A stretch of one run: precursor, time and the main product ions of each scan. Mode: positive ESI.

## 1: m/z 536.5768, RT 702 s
536.5768 <999>; 282.3134 <137>; 533.3611 <135>; 448.2278 <118>; 534.5698 <113>; 420.2393 <93>; 236.1358 <82>; 533.5865 <82>; 485.2602 <81>; 497.0978 <79>; 284.3029 <77>; 130.0092 <75>; 283.3199 <74>; 270.3163 <70>; 294.9397 <67>; 236.1663 <65>; 371.1609 <65>; 496.4946 <65>; 533.3289 <65>; 309.1713 <63>; 166.0840 <62>; 177.1628 <62>

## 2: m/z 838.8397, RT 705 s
226.9531 <999>; 702.8645 <400>; 613.4800 <376>; 614.4810 <295>; 430.9143 <251>; 227.9515 <226>; 566.8903 <186>; 362.9273 <145>; 294.9427 <136>; 634.8712 <127>; 498.9157 <122>; 771.8403 <117>; 158.9665 <112>; 422.8715 <93>; 335.2439 <90>; 835.1884 <84>; 159.0009 <83>; 565.2528 <83>; 770.9049 <83>; 701.4578 <81>; 499.9560 <79>; 569.3178 <79>

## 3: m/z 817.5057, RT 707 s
749.5187 <999>; 750.5182 <754>; 226.9514 <272>; 751.5258 <266>; 815.5167 <206>; 469.2750 <143>; 470.2851 <127>; 815.6573 <125>; 430.9142 <123>; 365.2219 <114>; 263.2329 <112>; 155.0682 <102>; 158.9630 <98>; 814.5670 <95>; 523.3207 <91>; 815.0835 <91>; 301.1312 <89>; 746.4419 <89>; 119.0915 <87>; 434.2545 <87>; 106.9476 <85>; 535.2575 <83>

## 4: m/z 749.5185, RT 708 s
709.3806 <999>; 710.3838 <549>; 711.3833 <429>; 749.5167 <264>; 712.3822 <237>; 746.8425 <117>; 747.8480 <62>; 469.2760 <41>; 693.3479 <38>; 713.3831 <35>; 694.3483 <29>; 695.3541 <28>; 747.5032 <22>; 466.5296 <20>

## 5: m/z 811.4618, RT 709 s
811.4616 <999>; 583.2551 <223>; 584.2484 <162>; 146.1154 <126>; 540.9063 <126>; 555.2149 <113>; 678.4580 <103>; 591.2654 <94>; 533.2510 <86>; 509.3090 <84>; 409.1201 <81>; 548.2406 <81>; 809.5394 <80>; 393.1654 <77>; 593.1541 <75>; 381.2377 <72>; 583.3367 <71>; 329.8872 <70>; 431.9267 <67>; 533.2931 <65>; 782.5687 <65>; 271.1209 <64>

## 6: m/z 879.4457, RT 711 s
811.4612 <999>; 879.4435 <653>; 640.6779 <515>; 226.9497 <450>; 607.2880 <342>; 844.0656 <329>; 606.2722 <324>; 595.2887 <316>; 158.9630 <285>; 641.6718 <285>; 583.2513 <268>; 301.1852 <251>; 466.5315 <251>; 875.6265 <246>; 430.9000 <242>; 815.5634 <238>; 875.5827 <234>; 556.2095 <221>; 303.1883 <212>; 666.4366 <212>; 557.2170 <208>; 668.3903 <208>

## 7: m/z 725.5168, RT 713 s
725.5173 <999>; 685.4312 <248>; 686.4377 <130>; 467.5486 <61>; 723.5530 <59>; 343.1778 <58>; 329.2104 <57>; 687.4494 <55>; 359.1003 <53>; 709.5213 <50>; 282.9309 <49>; 353.2301 <48>; 685.3412 <48>; 352.8001 <47>; 470.2743 <46>; 520.4780 <46>; 522.5869 <46>; 555.2739 <45>; 722.5735 <44>; 123.0919 <43>; 231.1376 <43>; 488.8827 <43>

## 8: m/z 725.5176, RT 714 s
725.5156 <999>; 685.4340 <358>; 686.4346 <188>; 226.9471 <172>; 648.8984 <160>; 430.9158 <142>; 723.5099 <134>; 721.8166 <130>; 346.1902 <120>; 302.2787 <118>; 642.4257 <118>; 214.1648 <110>; 722.4716 <110>; 467.5439 <104>; 646.3206 <102>; 687.4394 <100>; 721.4775 <98>; 320.1715 <96>; 537.2527 <92>; 265.9585 <88>; 264.1409 <84>; 540.9122 <84>

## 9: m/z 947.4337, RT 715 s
466.5334 <999>; 811.4556 <481>; 467.5407 <390>; 226.9565 <283>; 812.4629 <239>; 901.4220 <215>; 879.4504 <200>; 468.5446 <187>; 947.4384 <178>; 902.4254 <172>; 813.4708 <137>; 430.9087 <131>; 944.6908 <131>; 148.9273 <120>; 904.4438 <120>; 451.4829 <109>; 880.4552 <109>; 881.4663 <107>; 440.1631 <104>; 383.2570 <100>; 556.3221 <98>; 583.2549 <98>

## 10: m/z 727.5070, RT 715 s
727.5069 <999>; 725.5193 <538>; 685.4382 <270>; 686.4497 <164>; 320.8723 <145>; 194.0942 <86>; 146.1186 <82>; 687.4487 <79>; 362.9661 <77>; 311.1520 <76>; 661.8437 <74>; 163.0819 <73>; 273.1399 <73>; 537.3773 <73>; 634.8617 <73>; 488.8976 <71>; 450.1984 <68>; 613.9861 <68>; 651.2019 <68>; 513.0831 <67>; 698.9825 <67>; 232.1501 <65>

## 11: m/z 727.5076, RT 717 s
727.5069 <999>; 685.4360 <398>; 686.4361 <251>; 706.7737 <84>; 430.9175 <76>; 369.1754 <69>; 725.5139 <69>; 395.1400 <68>; 543.3251 <68>; 592.8135 <68>; 229.1122 <67>; 421.2258 <63>; 725.6570 <61>; 189.0860 <60>; 691.4303 <59>; 389.2834 <57>; 457.8343 <57>; 544.7966 <57>; 348.0767 <56>; 566.6480 <55>; 667.5631 <54>; 61.9609 <52>

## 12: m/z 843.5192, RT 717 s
775.5326 <999>; 776.5364 <462>; 777.5405 <200>; 797.5107 <183>; 497.3119 <147>; 519.2898 <109>; 798.5169 <79>; 498.3171 <63>; 839.5029 <62>; 841.6771 <59>; 566.8896 <53>; 840.4739 <53>; 226.9481 <42>; 613.4846 <37>; 778.5381 <37>; 615.4866 <36>; 843.5175 <36>; 281.0599 <34>; 522.6011 <33>; 561.3217 <31>; 227.9552 <30>; 268.9423 <29>

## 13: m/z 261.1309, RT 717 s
261.1338 <999>; 129.9909 <73>; 188.0967 <73>; 259.1860 <68>; 219.1056 <61>; 249.1198 <56>; 259.2873 <54>; 259.1185 <53>; 178.9843 <48>

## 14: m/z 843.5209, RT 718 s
775.5302 <999>; 776.5344 <413>; 777.5383 <153>; 497.3063 <120>; 519.2883 <60>; 797.5142 <57>; 798.5083 <56>; 498.3092 <45>; 259.0841 <40>; 843.5213 <30>; 313.2755 <28>; 520.2944 <27>; 499.3124 <27>; 778.5414 <26>; 281.0572 <24>; 323.1877 <22>

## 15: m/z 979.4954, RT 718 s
775.5297 <999>; 933.4858 <337>; 776.5303 <320>; 497.3021 <233>; 777.5359 <206>; 934.4919 <119>; 797.5105 <117>; 226.9518 <115>; 559.2832 <115>; 299.0788 <102>; 537.2993 <96>; 140.0784 <83>; 538.2972 <83>; 778.5363 <81>; 430.9115 <75>; 502.4952 <70>; 798.5076 <69>; 425.4182 <67>; 976.7621 <65>; 560.2782 <64>; 262.3154 <63>; 631.1979 <62>

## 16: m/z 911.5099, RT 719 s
775.5317 <999>; 776.5352 <372>; 497.3052 <179>; 777.5367 <167>; 908.6788 <147>; 519.2881 <78>; 909.6738 <73>; 498.3085 <52>; 666.6789 <41>; 226.9507 <41>; 466.5348 <40>; 778.5336 <39>; 866.5029 <39>; 216.9673 <38>; 520.3048 <35>; 362.9375 <28>; 241.9964 <27>; 579.2433 <27>; 865.4980 <26>; 135.0001 <25>; 203.0524 <24>; 257.2536 <24>

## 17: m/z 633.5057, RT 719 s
633.5044 <999>; 573.4816 <286>; 158.9630 <282>; 430.9109 <273>; 631.5078 <246>; 362.9267 <242>; 377.2591 <235>; 574.4852 <189>; 630.4803 <180>; 631.4736 <141>; 172.9546 <128>; 498.9136 <125>; 558.8236 <125>; 235.1328 <108>; 631.4371 <106>; 482.5266 <103>; 179.1117 <101>; 433.1286 <101>; 319.2016 <99>; 226.9483 <97>; 509.5836 <97>; 591.4476 <95>

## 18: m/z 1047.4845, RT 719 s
775.5297 <999>; 776.5362 <645>; 777.5457 <268>; 797.5042 <264>; 1001.4721 <164>; 497.3138 <121>; 498.3257 <99>; 1043.7333 <83>; 1003.4795 <82>; 811.4748 <80>; 774.3853 <74>; 865.4883 <71>; 1002.4718 <71>; 798.5158 <70>; 458.1266 <68>; 361.1956 <66>; 559.2836 <64>; 569.4065 <63>; 983.4421 <62>; 312.8657 <60>; 830.3593 <60>; 780.5391 <59>

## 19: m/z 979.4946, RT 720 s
775.5284 <999>; 776.5292 <495>; 933.4843 <321>; 777.5383 <198>; 934.4689 <177>; 226.9523 <174>; 797.5072 <135>; 498.3043 <119>; 537.2949 <118>; 977.6492 <116>; 812.4843 <114>; 502.4901 <113>; 775.2484 <113>; 538.3040 <110>; 299.0667 <106>; 663.4990 <95>; 403.2734 <93>; 263.1696 <90>; 281.0533 <89>; 362.9211 <87>; 364.9340 <85>; 444.3745 <85>

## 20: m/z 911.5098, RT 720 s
775.5307 <999>; 776.5331 <560>; 909.6741 <180>; 226.9491 <156>; 777.5377 <149>; 908.6846 <149>; 778.5438 <72>; 519.2958 <69>; 497.3020 <68>; 216.9659 <67>; 667.6937 <61>; 775.6647 <59>; 567.8967 <57>; 908.6166 <52>; 667.4108 <50>; 561.2449 <49>; 282.1740 <47>; 498.3162 <47>; 182.0371 <46>; 907.6903 <46>; 135.0831 <45>; 909.5359 <44>

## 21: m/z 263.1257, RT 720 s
261.1287 <999>; 263.1239 <785>; 162.9487 <66>; 164.8569 <61>; 129.9858 <60>

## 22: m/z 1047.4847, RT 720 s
775.5251 <999>; 776.5293 <528>; 1001.4683 <196>; 879.4391 <172>; 158.9608 <164>; 811.4611 <154>; 778.5413 <143>; 797.5105 <139>; 1043.7642 <124>; 226.9455 <122>; 1002.4746 <114>; 777.5406 <109>; 430.9135 <107>; 634.8696 <107>; 260.0698 <99>; 420.1392 <99>; 431.9319 <99>; 498.8967 <97>; 407.9587 <95>; 566.8870 <93>; 277.1785 <92>; 326.8700 <92>

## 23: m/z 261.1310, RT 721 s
261.1313 <999>; 259.0253 <101>; 259.1214 <83>; 179.0907 <67>; 197.2390 <61>; 219.0963 <61>; 259.0862 <59>; 245.0993 <58>

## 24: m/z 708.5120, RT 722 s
495.2664 <999>; 708.5086 <775>; 551.3260 <690>; 663.4517 <482>; 664.4597 <289>; 665.4479 <218>; 439.2057 <201>; 706.7193 <189>; 226.9497 <173>; 466.5365 <169>; 552.3320 <165>; 496.2703 <140>; 383.1385 <132>; 705.4836 <130>; 374.2511 <126>; 376.6879 <122>; 494.5662 <120>; 704.5466 <118>; 130.9886 <112>; 218.9196 <112>; 704.3987 <112>; 310.9331 <110>

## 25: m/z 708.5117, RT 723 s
495.2682 <999>; 663.4554 <798>; 708.5140 <638>; 551.3326 <404>; 664.4571 <330>; 607.3941 <268>; 496.2686 <173>; 552.3322 <166>; 497.2685 <133>; 553.3242 <129>; 705.4831 <123>; 226.9479 <105>; 383.1343 <88>; 665.4598 <87>; 439.2112 <84>; 608.3953 <81>; 374.2295 <80>; 440.2064 <78>; 637.4107 <67>; 247.1358 <62>; 384.1416 <62>; 384.0987 <58>

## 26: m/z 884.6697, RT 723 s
884.6705 <999>; 882.6709 <656>; 607.2905 <175>; 640.6742 <154>; 226.9548 <149>; 608.2957 <87>; 606.2881 <63>; 214.9680 <58>; 642.6882 <58>; 146.0799 <56>; 217.1043 <56>; 556.2230 <53>; 814.4832 <48>; 218.1071 <47>; 362.9234 <47>; 881.6298 <47>; 812.5931 <44>; 227.1587 <42>; 173.0993 <42>; 881.4621 <41>; 608.2634 <40>; 641.6580 <40>

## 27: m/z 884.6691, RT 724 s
884.6656 <999>; 882.6678 <928>; 813.4481 <192>; 226.9492 <158>; 640.6722 <145>; 217.1056 <133>; 607.2911 <113>; 225.1411 <109>; 214.9696 <98>; 882.4579 <93>; 585.2556 <90>; 158.9622 <89>; 608.3080 <78>; 609.2575 <72>; 814.4631 <69>; 220.1317 <59>; 606.2831 <59>; 685.4274 <59>; 566.9317 <54>; 880.4443 <53>; 146.0748 <51>; 520.2875 <50>

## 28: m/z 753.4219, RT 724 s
685.4329 <999>; 686.4352 <587>; 709.3835 <290>; 687.4365 <276>; 711.3796 <209>; 712.3878 <161>; 710.3780 <133>; 753.4201 <107>; 683.4336 <78>; 536.3057 <72>; 727.4821 <65>; 710.6033 <62>; 94.0662 <60>; 751.5150 <60>; 655.3050 <59>; 711.9567 <58>; 750.5308 <58>; 625.7863 <56>; 447.8607 <54>; 664.4757 <54>; 683.2382 <54>; 181.9465 <53>

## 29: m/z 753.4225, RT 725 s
685.6071 <999>; 686.6100 <471>; 709.5590 <313>; 711.5599 <286>; 710.5618 <238>; 687.6154 <155>; 688.6174 <99>; 712.5608 <91>; 363.0121 <61>; 695.5244 <56>; 685.7113 <55>; 227.0094 <50>; 751.6838 <49>; 669.6609 <49>; 173.1714 <46>; 87.0592 <45>; 749.6948 <45>; 95.0937 <44>; 610.7305 <44>; 94.0872 <43>; 413.3067 <41>; 520.7412 <39>

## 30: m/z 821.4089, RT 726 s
685.6117 <999>; 686.6197 <344>; 161.1470 <208>; 687.6197 <131>; 164.1843 <115>; 227.0092 <113>; 159.0101 <94>; 448.0217 <91>; 220.9943 <88>; 546.5516 <85>; 236.2256 <80>; 735.3528 <77>; 481.5089 <75>; 530.0067 <75>; 552.4863 <75>; 288.2329 <72>; 139.1240 <69>; 750.7064 <69>; 156.1745 <67>; 162.1712 <67>; 703.0301 <67>; 363.0186 <64>

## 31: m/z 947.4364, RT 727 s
811.8754 <999>; 812.8756 <368>; 879.8981 <283>; 283.3340 <172>; 583.5484 <154>; 495.5224 <125>; 514.7056 <125>; 589.5520 <115>; 813.8856 <115>; 674.2397 <113>; 282.2615 <111>; 283.3080 <111>; 331.3173 <111>; 405.1332 <109>; 369.2865 <107>; 749.2799 <101>; 294.1292 <99>; 196.2031 <93>; 279.2367 <93>; 640.5723 <93>; 777.4932 <93>; 397.4016 <91>

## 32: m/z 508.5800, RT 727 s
227.0668 <999>; 302.3312 <705>; 501.3669 <676>; 505.8295 <646>; 506.6043 <646>; 281.0124 <631>; 371.3601 <631>; 442.5312 <617>; 464.7672 <617>; 108.0192 <588>; 385.4023 <588>; 505.7847 <573>; 193.0982 <558>; 328.0464 <558>; 402.0220 <558>; 439.3777 <543>; 505.7265 <543>; 506.5729 <543>; 506.7941 <455>; 508.5851 <455>

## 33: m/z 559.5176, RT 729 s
426.1049 <999>; 378.3661 <961>; 159.0482 <905>; 556.5857 <905>; 299.3349 <867>; 227.0668 <848>; 527.0911 <848>; 531.0562 <848>; 289.0718 <829>; 527.5801 <829>; 261.3159 <811>; 357.3207 <811>; 447.9547 <811>; 520.6714 <773>; 538.0840 <754>; 556.8488 <754>; 557.7347 <754>; 214.1919 <735>; 496.0866 <735>; 523.0724 <735>; 258.7447 <716>; 275.2961 <716>

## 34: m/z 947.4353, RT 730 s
811.6652 <999>; 812.6734 <274>; 880.6584 <148>; 227.0087 <137>; 555.3749 <136>; 584.4039 <134>; 879.6678 <116>; 813.6611 <112>; 279.2217 <89>; 901.6484 <85>; 811.7557 <82>; 880.7331 <82>; 814.6758 <81>; 943.7433 <80>; 111.1079 <77>; 287.2473 <76>; 902.6403 <76>; 431.0071 <72>; 943.9818 <72>; 358.3316 <70>; 233.0051 <68>; 466.6638 <68>

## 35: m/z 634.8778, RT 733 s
226.9515 <999>; 430.9142 <609>; 362.9257 <575>; 158.9642 <208>; 249.1447 <131>; 431.9088 <129>; 469.2135 <123>; 251.1307 <120>; 598.7830 <114>; 108.9923 <104>; 511.5726 <104>; 288.1704 <96>; 504.2888 <96>; 482.5266 <93>; 510.5603 <93>; 294.9337 <91>; 543.4174 <91>; 277.1868 <89>; 357.9662 <87>; 390.9182 <87>; 392.3123 <87>; 632.4378 <87>

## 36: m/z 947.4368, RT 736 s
811.6648 <999>; 812.6696 <441>; 227.0092 <431>; 879.6588 <189>; 201.0040 <161>; 813.6611 <143>; 285.9696 <138>; 583.4003 <131>; 800.2720 <131>; 903.6503 <122>; 265.2458 <118>; 433.0187 <118>; 437.2661 <115>; 233.0134 <106>; 452.5257 <106>; 745.0623 <106>; 221.0043 <102>; 307.0891 <102>; 317.2127 <102>; 427.3179 <102>; 267.0446 <99>; 301.0143 <99>

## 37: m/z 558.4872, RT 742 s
227.0072 <999>; 357.2286 <707>; 555.0205 <509>; 429.6796 <490>; 517.5127 <471>; 91.0768 <462>; 308.3816 <434>; 305.2404 <424>; 518.0290 <415>; 525.9367 <405>; 159.0017 <396>; 526.4709 <396>; 224.9770 <387>; 324.9846 <387>; 281.1707 <377>; 492.6841 <377>; 277.2364 <368>; 289.0040 <368>; 335.0724 <358>; 352.9825 <358>; 556.4985 <358>; 220.9885 <339>

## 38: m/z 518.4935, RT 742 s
515.4755 <999>; 227.0062 <985>; 516.4823 <917>; 426.2374 <849>; 245.9944 <807>; 514.8899 <698>; 227.0416 <657>; 261.2099 <643>; 243.9999 <630>; 313.0442 <630>; 450.3065 <616>; 263.1919 <602>; 304.1079 <589>; 415.3893 <589>; 244.9964 <561>; 458.3372 <561>; 445.7104 <547>; 515.4009 <534>; 383.1462 <520>; 477.0690 <493>

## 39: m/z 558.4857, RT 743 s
227.0672 <999>; 555.5807 <853>; 179.1574 <768>; 556.6132 <731>; 295.0892 <707>; 363.1203 <694>; 524.6323 <609>; 247.2945 <585>; 487.1860 <573>; 493.3964 <548>; 159.0430 <536>; 357.3263 <536>; 240.2984 <524>; 289.0702 <512>; 289.3275 <512>; 525.6313 <512>; 555.8503 <487>; 375.1725 <475>; 467.5634 <439>; 502.7879 <439>; 327.3173 <426>; 494.3652 <426>

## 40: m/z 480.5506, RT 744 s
413.4841 <999>; 133.1507 <694>; 297.2327 <610>; 164.1901 <583>; 217.0318 <569>; 436.7115 <555>; 343.2517 <541>; 426.6534 <527>; 465.1174 <513>; 478.8084 <500>; 475.9466 <485>

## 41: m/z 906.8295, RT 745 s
431.0240 <999>; 227.0101 <944>; 771.0538 <821>; 363.0207 <771>; 775.7325 <547>; 903.7820 <497>; 567.0208 <365>; 904.8072 <338>; 499.0239 <324>; 635.0374 <324>; 772.0202 <297>; 301.3312 <269>; 662.4733 <251>; 433.0391 <246>; 295.0137 <237>; 824.6752 <237>; 623.4421 <233>; 148.9574 <228>; 772.0587 <224>; 159.0045 <219>; 487.3671 <214>; 837.6989 <214>

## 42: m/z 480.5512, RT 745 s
343.2137 <999>; 439.2887 <975>; 447.2000 <883>; 243.0909 <859>; 209.0187 <836>; 275.0078 <813>; 441.4126 <697>; 478.6517 <627>

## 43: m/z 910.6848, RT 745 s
227.0086 <999>; 908.9155 <745>; 771.0466 <334>; 908.9904 <263>; 363.0279 <248>; 635.0260 <242>; 136.0892 <210>; 666.8637 <210>; 91.0105 <192>; 228.0188 <177>; 499.0333 <168>; 908.7125 <168>; 311.1671 <166>; 217.0207 <163>; 704.0450 <163>; 840.0471 <160>; 245.0655 <157>; 291.0044 <148>; 603.0145 <148>; 703.0444 <148>; 907.7988 <148>; 909.0716 <148>

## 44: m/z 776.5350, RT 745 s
227.0083 <999>; 499.0291 <632>; 773.0576 <538>; 244.0064 <521>; 774.0687 <495>; 639.2012 <452>; 533.2112 <444>; 522.7413 <427>; 203.1018 <418>; 518.5239 <410>; 230.9817 <393>; 772.6876 <393>; 303.2726 <384>; 365.1043 <376>; 519.4418 <367>; 378.1145 <350>; 642.2845 <350>; 233.9739 <342>; 391.2972 <342>; 405.0303 <333>; 756.6970 <333>; 611.0370 <325>

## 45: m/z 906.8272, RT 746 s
226.9517 <999>; 362.9277 <437>; 566.8915 <294>; 702.8649 <256>; 498.9046 <250>; 634.8768 <250>; 430.9135 <205>; 902.5924 <194>; 839.4981 <170>; 770.8568 <167>; 666.6859 <161>; 609.2623 <158>; 837.4756 <147>; 158.9668 <143>; 294.9382 <140>; 537.2194 <138>; 776.5348 <138>; 214.9689 <132>; 624.2909 <127>; 903.5786 <127>; 332.9951 <123>; 667.6821 <123>

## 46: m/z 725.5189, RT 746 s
725.5180 <999>; 685.4366 <863>; 686.4377 <338>; 469.2808 <268>; 687.4432 <184>; 497.3102 <168>; 470.2831 <164>; 226.9516 <98>; 314.2800 <85>; 723.5204 <84>; 270.9828 <71>; 247.2138 <65>; 217.1218 <63>; 614.8482 <61>; 392.2025 <60>; 85.0748 <58>; 690.9648 <57>; 362.9335 <56>; 313.2754 <55>; 499.3143 <55>; 448.2109 <54>; 320.8621 <51>

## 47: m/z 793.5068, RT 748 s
725.5202 <999>; 726.5208 <583>; 727.5294 <272>; 469.2776 <162>; 756.5375 <144>; 790.4987 <134>; 470.2873 <127>; 537.3085 <118>; 789.4614 <107>; 158.9658 <104>; 498.3299 <99>; 398.9242 <93>; 748.4933 <90>; 747.5100 <84>; 440.8943 <81>; 236.1333 <78>; 363.9110 <78>; 232.9939 <76>; 439.2078 <76>; 767.5219 <76>; 226.9554 <75>; 430.9391 <75>

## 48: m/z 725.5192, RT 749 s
725.5176 <999>; 685.4336 <158>; 469.2802 <85>; 686.4401 <64>; 497.3069 <64>; 470.2776 <43>; 498.3149 <24>; 226.9549 <22>; 313.2762 <17>; 362.9318 <17>; 688.4468 <16>; 285.2438 <14>; 687.4343 <14>; 233.2212 <13>; 211.2008 <13>; 239.2324 <12>; 592.8241 <11>; 109.0283 <10>; 494.2178 <10>; 722.4975 <10>; 408.9180 <9>; 659.4072 <9>

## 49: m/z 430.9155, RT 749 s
226.9517 <999>; 158.9624 <205>; 428.7287 <108>; 227.9540 <104>; 104.0449 <76>; 160.0890 <64>; 228.9540 <63>; 288.9279 <63>; 294.9430 <60>; 311.2989 <56>; 428.2238 <55>; 285.2727 <51>; 429.2251 <51>; 112.1122 <48>; 224.9413 <48>; 362.9273 <48>; 363.1815 <48>; 429.1698 <48>; 429.3818 <47>; 165.0904 <46>; 307.2217 <46>; 372.2639 <46>

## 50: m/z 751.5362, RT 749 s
751.5338 <999>; 709.3794 <496>; 226.9525 <403>; 711.3702 <376>; 710.3871 <360>; 747.8492 <233>; 469.2725 <187>; 523.3227 <151>; 712.3835 <136>; 285.2546 <96>; 243.0759 <91>; 746.9620 <91>; 693.3901 <89>; 311.9312 <84>; 422.7928 <84>; 480.2317 <82>; 615.3417 <82>; 172.1709 <81>; 456.8385 <79>; 467.3235 <79>; 477.1533 <79>; 681.1652 <79>

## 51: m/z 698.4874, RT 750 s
226.9534 <999>; 430.9165 <604>; 362.9257 <485>; 698.4789 <374>; 158.9661 <367>; 566.8905 <268>; 498.9026 <136>; 249.1481 <115>; 409.7715 <111>; 566.9656 <111>; 360.8717 <106>; 530.8544 <106>; 560.8802 <106>; 353.0586 <104>; 364.2480 <104>; 559.5316 <104>; 347.1640 <102>; 441.3445 <102>; 420.8840 <99>; 460.3843 <99>; 694.4374 <99>; 559.1174 <97>

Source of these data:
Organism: Cyanobacteria
Instrument: maXis
Preparation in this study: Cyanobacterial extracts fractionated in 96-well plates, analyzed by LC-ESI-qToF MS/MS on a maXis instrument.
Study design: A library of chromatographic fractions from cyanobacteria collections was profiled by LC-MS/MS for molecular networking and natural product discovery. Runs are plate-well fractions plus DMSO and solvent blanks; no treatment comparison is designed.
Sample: method: LC-ESI-qToF MS/MS, maXis
Dataset: Cyanobacteria
Accession: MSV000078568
